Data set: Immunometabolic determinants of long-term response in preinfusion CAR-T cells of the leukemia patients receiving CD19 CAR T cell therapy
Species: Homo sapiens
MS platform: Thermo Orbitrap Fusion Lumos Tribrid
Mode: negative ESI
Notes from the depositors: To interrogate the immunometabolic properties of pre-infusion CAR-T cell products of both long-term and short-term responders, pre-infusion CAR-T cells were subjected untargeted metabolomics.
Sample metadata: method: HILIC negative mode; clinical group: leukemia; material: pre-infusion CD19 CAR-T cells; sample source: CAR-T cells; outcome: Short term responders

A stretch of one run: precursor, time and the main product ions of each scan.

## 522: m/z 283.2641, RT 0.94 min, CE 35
mzs = [283.2635, 283.2268, 283.3006];
intensities = [1.000, 0.008, 0.007];

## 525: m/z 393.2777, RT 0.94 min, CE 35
mzs = [311.1680, 123.9984, 183.0117, 135.9447, 96.9597];
intensities = [1.000, 0.146, 0.131, 0.113, 0.107];

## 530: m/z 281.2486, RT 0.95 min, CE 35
mzs = [281.2479, 96.9597];
intensities = [1.000, 0.012];

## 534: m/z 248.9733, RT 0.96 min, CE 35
mzs = [248.9724, 169.0652, 205.1590, 79.9570, 135.9448, 93.0341, 59.0134, 118.8536];
intensities = [1.000, 0.224, 0.026, 0.016, 0.011, 0.008, 0.007, 0.005];

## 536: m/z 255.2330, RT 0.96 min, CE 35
mzs = [255.2323, 255.0684, 255.1996, 255.2638];
intensities = [1.000, 0.013, 0.011, 0.008];

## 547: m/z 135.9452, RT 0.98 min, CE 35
mzs = [109.9417, 135.9447];
intensities = [1.000, 0.290];

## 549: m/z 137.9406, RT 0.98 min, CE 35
mzs = [111.9371, 137.9401, 108.0214, 92.0264];
intensities = [1.000, 0.274, 0.171, 0.018];

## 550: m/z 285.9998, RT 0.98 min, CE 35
mzs = [59.0135, 201.9780, 225.9781, 141.9572, 226.9855, 159.9674, 158.9381, 183.9674, 238.0027];
intensities = [1.000, 0.117, 0.064, 0.054, 0.023, 0.020, 0.019, 0.011, 0.011];

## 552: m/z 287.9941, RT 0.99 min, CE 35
mzs = [59.0136, 60.0169, 204.9736, 228.9739, 137.9401, 135.9447, 144.9520, 203.9726, 143.9517, 227.9725, 162.9625, 111.9372, 61.9881, 212.0473, 229.9825];
intensities = [1.000, 0.119, 0.083, 0.063, 0.060, 0.043, 0.040, 0.034, 0.029, 0.015, 0.015, 0.013, 0.012, 0.011, 0.011];

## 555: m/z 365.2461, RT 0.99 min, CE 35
mzs = [283.2633, 96.9596, 135.9446, 249.8440, 171.8542, 123.9985, 137.9401, 67.0353, 342.6798, 67.9201, 305.2482, 98.9069, 239.7300];
intensities = [1.000, 0.662, 0.292, 0.185, 0.179, 0.166, 0.162, 0.160, 0.153, 0.151, 0.151, 0.145, 0.143];

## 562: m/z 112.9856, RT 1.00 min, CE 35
mzs = [68.9954, 112.9852];
intensities = [1.000, 0.031];

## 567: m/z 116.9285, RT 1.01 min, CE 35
mzs = [99.9254, 116.9281, 59.0135, 75.0085, 100.9256, 73.0292];
intensities = [1.000, 0.912, 0.026, 0.015, 0.012, 0.011];

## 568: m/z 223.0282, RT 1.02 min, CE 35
mzs = [223.0278, 149.0092, 74.9904, 93.0010, 206.9966, 96.9597, 59.0135, 150.9886, 151.0395, 59.9671, 166.0632, 80.9650];
intensities = [1.000, 0.224, 0.210, 0.098, 0.061, 0.019, 0.017, 0.015, 0.008, 0.007, 0.007, 0.006];

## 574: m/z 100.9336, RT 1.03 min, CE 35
mzs = [59.0135, 100.9332, 83.9305, 57.0342, 60.0168];
intensities = [1.000, 0.779, 0.319, 0.149, 0.078];

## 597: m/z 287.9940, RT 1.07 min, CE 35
mzs = [59.0135, 60.0168, 204.9731, 228.9738, 144.9517, 203.9724, 61.9880, 143.9515, 227.9724, 162.9622, 229.9819, 161.9621];
intensities = [1.000, 0.107, 0.094, 0.078, 0.034, 0.033, 0.027, 0.025, 0.014, 0.014, 0.013, 0.011];

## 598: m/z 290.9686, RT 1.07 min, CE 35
mzs = [61.9880, 59.0135, 142.9437, 184.9542, 100.9333, 60.0169, 61.0178];
intensities = [1.000, 0.085, 0.070, 0.021, 0.014, 0.014, 0.010];

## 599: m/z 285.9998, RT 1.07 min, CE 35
mzs = [59.0135, 201.9781, 141.9571, 225.9779, 226.8736, 158.9386, 100.9331, 142.9438, 285.9987, 183.9673, 99.9257, 116.9282, 171.8814, 74.0041, 208.7935, 159.9677, 98.1143];
intensities = [1.000, 0.111, 0.068, 0.067, 0.029, 0.020, 0.019, 0.016, 0.016, 0.015, 0.012, 0.012, 0.012, 0.012, 0.012, 0.011, 0.010];

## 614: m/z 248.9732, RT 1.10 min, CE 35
mzs = [248.9728, 61.9880, 169.0656, 59.0135, 134.8438, 93.0342, 65.0399, 158.0816, 58.0857, 65.0424];
intensities = [1.000, 0.044, 0.032, 0.026, 0.017, 0.016, 0.015, 0.015, 0.014, 0.012];

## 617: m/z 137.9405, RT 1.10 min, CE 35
mzs = [111.9370, 137.9400, 108.0213, 94.0376, 93.0343, 100.9258, 94.0295];
intensities = [1.000, 0.282, 0.088, 0.015, 0.015, 0.013, 0.012];

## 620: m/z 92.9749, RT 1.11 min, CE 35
mzs = [65.0142, 64.0064, 65.9982, 92.9746, 59.0136, 60.0169, 70.9406];
intensities = [1.000, 0.519, 0.440, 0.108, 0.072, 0.029, 0.021];

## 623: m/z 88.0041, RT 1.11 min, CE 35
mzs = [88.0038, 50.7147, 60.0840, 71.6876];
intensities = [1.000, 0.268, 0.186, 0.163];

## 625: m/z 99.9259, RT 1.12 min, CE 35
mzs = [59.0135, 99.9254, 72.9927, 55.0185];
intensities = [1.000, 0.087, 0.046, 0.011];

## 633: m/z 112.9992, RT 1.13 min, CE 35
mzs = [68.9955];
intensities = [1.000];

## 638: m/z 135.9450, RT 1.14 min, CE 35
mzs = [109.9416, 135.9446];
intensities = [1.000, 0.288];

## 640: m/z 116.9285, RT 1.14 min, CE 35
mzs = [100.9256, 101.9238, 59.0135, 90.0346, 99.9255, 101.9299, 75.0086];
intensities = [1.000, 0.088, 0.040, 0.025, 0.021, 0.020, 0.017];

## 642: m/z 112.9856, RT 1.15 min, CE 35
mzs = [68.9954, 112.9852];
intensities = [1.000, 0.036];

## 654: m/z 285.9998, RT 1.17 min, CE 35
mzs = [59.0135, 201.9779, 225.9779, 141.9570, 226.8737, 100.9334, 183.9676, 159.9675, 116.9281, 142.9438, 158.9385, 226.9857, 218.2408];
intensities = [1.000, 0.131, 0.077, 0.055, 0.027, 0.021, 0.020, 0.018, 0.018, 0.018, 0.018, 0.015, 0.011];

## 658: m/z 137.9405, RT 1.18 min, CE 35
mzs = [111.9372, 137.9401, 108.0214];
intensities = [1.000, 0.282, 0.027];

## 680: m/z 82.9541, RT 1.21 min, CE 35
mzs = [82.9537, 66.9589, 50.9639, 68.0015, 66.0095];
intensities = [1.000, 0.251, 0.031, 0.018, 0.008];

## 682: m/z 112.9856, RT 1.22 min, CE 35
mzs = [68.9954, 112.9853];
intensities = [1.000, 0.031];
